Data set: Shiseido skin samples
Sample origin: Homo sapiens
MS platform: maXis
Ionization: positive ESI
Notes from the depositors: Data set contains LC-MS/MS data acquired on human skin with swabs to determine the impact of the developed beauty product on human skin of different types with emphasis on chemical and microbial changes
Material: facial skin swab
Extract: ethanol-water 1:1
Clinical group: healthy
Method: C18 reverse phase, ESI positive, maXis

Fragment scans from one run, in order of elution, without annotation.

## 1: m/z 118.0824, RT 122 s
118.0843 = 100;
101.0607 = 7

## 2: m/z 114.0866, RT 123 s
114.0898 = 100;
96.0225 = 16

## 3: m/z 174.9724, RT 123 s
138.9601 = 100;
157.9666 = 95;
156.9623 = 37;
97.0607 = 34;
130.0314 = 11

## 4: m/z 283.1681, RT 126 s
263.9022 = 100;
251.0828 = 85;
222.0472 = 56;
267.1487 = 52;
266.9509 = 51;
225.0885 = 49;
133.0794 = 48;
265.1592 = 47;
258.1464 = 28

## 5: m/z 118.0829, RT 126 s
118.0838 = 100;
118.0439 = 19

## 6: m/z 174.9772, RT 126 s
156.9786 = 100;
153.0460 = 76;
156.1136 = 68;
125.0017 = 61;
158.9725 = 57;
130.0366 = 39;
87.9234 = 14;
139.0866 = 13

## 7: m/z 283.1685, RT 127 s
133.0853 = 100;
177.1094 = 37;
195.1177 = 23;
239.1491 = 16;
228.9552 = 14;
265.1542 = 12;
89.0564 = 7;
250.9496 = 3;
249.9448 = 3

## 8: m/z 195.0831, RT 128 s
176.9775 = 100;
135.0469 = 35;
184.0750 = 32;
153.0899 = 30;
85.0275 = 29;
140.9587 = 28;
177.0168 = 26;
158.9690 = 21;
148.0274 = 11

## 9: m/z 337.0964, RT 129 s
307.1531 = 100;
332.9163 = 95;
137.0571 = 78;
256.8770 = 71;
244.9591 = 68;
137.1321 = 65;
217.1350 = 53;
335.2171 = 53;
297.1222 = 51;
212.9836 = 49

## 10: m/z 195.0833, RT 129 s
195.0866 = 100;
176.9800 = 23;
158.9635 = 3;
167.0179 = 3;
184.9969 = 3;
183.0475 = 3;
176.0184 = 2;
84.9618 = 2;
177.0175 = 2;
158.9342 = 2

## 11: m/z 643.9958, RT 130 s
530.4513 = 100;
226.9443 = 92;
456.7911 = 92;
384.9476 = 80;
574.8522 = 77;
620.6523 = 77;
565.9554 = 75;
188.9808 = 71;
570.3586 = 66;
555.6670 = 65

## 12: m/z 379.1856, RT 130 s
318.2248 = 100;
199.1315 = 58;
319.2319 = 26;
260.9883 = 15;
347.1546 = 13;
335.0906 = 12;
341.2507 = 11;
277.1153 = 11;
349.3963 = 11;
295.0449 = 8

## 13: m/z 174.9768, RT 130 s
152.9971 = 100;
115.0335 = 89;
125.0048 = 82;
158.0798 = 79;
134.0234 = 59;
158.9620 = 47

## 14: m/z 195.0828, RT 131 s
195.0867 = 100;
176.9782 = 24;
138.0724 = 10;
139.0650 = 3;
176.0417 = 3;
135.0433 = 3;
167.0226 = 2;
177.1154 = 2;
174.9825 = 2;
158.9717 = 2

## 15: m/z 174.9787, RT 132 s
116.9721 = 100;
156.9716 = 94;
138.9617 = 59

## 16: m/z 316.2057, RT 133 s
316.2090 = 100;
102.0904 = 40;
209.0784 = 17;
252.9697 = 14;
103.9544 = 13;
187.1008 = 12;
265.9116 = 11;
314.1738 = 9;
243.0422 = 5

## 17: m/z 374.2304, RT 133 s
357.2104 = 100;
357.2615 = 36;
225.8993 = 19;
372.2000 = 16;
273.1609 = 14;
301.0629 = 14;
189.1046 = 13;
318.2233 = 13;
330.8658 = 11;
354.9293 = 10

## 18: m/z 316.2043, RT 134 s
281.1017 = 100;
102.0901 = 69;
103.0971 = 63;
194.0570 = 61;
209.0852 = 58;
181.0456 = 48;
208.0660 = 40;
153.0875 = 40;
113.0668 = 39;
175.0762 = 39

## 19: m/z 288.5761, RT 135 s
268.0701 = 100;
277.0656 = 45;
97.0988 = 22;
241.9480 = 20;
188.8593 = 18;
157.0930 = 17;
223.0541 = 15;
215.0638 = 13;
155.0814 = 13;
170.0535 = 12

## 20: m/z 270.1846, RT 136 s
253.1643 = 100;
147.1003 = 18;
177.1114 = 13;
183.1032 = 12;
103.0747 = 12;
209.1225 = 10;
249.9375 = 10;
249.1555 = 9;
253.0418 = 9;
253.9580 = 8

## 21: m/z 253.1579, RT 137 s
234.9494 = 100;
198.9311 = 25;
103.0744 = 18;
89.0567 = 14;
89.0701 = 14;
216.9393 = 12;
133.0920 = 11;
237.0644 = 11;
149.0589 = 10;
165.1116 = 10

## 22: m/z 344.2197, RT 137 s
327.2001 = 100;
133.0845 = 15;
214.1173 = 7;
328.2019 = 7;
342.2637 = 6;
284.1727 = 5;
177.1113 = 3;
265.1622 = 3;
303.0609 = 3;
89.0556 = 3

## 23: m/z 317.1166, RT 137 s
209.0801 = 100;
281.1075 = 46;
194.0556 = 41;
185.0849 = 35;
227.0944 = 31;
198.0806 = 22;
187.0994 = 21;
309.9066 = 20;
210.0823 = 17;
208.0683 = 16

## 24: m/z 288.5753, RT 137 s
277.0864 = 100;
268.0674 = 68;
265.9103 = 63;
207.0107 = 60;
231.1183 = 57;
204.1298 = 53;
170.0591 = 50;
215.0054 = 42;
264.9288 = 20;
287.0614 = 18

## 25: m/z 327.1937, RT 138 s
89.0570 = 100;
177.1067 = 65;
161.9908 = 64;
283.1769 = 63;
133.1069 = 57;
198.9320 = 55;
318.9700 = 49;
279.9007 = 46;
239.1468 = 45;
234.9683 = 43

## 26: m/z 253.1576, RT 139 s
234.9510 = 100;
216.9419 = 39;
198.9290 = 19;
236.9486 = 11;
173.0754 = 10;
253.1590 = 7;
231.0710 = 6;
209.1088 = 5;
219.2093 = 5;
236.1478 = 3

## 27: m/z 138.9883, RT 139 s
102.9693 = 100;
84.9585 = 89;
138.9892 = 45;
120.9832 = 18;
120.9656 = 12;
118.9448 = 11;
84.9947 = 10;
109.0261 = 4

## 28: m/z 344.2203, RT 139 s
327.2015 = 100;
133.0867 = 29;
177.1119 = 20;
328.2098 = 16;
246.1377 = 11;
187.1063 = 10;
89.0964 = 10;
302.0464 = 9;
163.0781 = 8;
225.0427 = 8

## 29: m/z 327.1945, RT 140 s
283.1753 = 100;
133.0836 = 76;
85.1084 = 58;
268.1255 = 52;
284.1732 = 48;
89.0569 = 47;
209.1494 = 36;
229.1519 = 33;
319.0608 = 30;
170.1743 = 10

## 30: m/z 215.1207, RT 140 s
215.1223 = 100;
192.9884 = 33;
198.9889 = 24;
211.9915 = 20
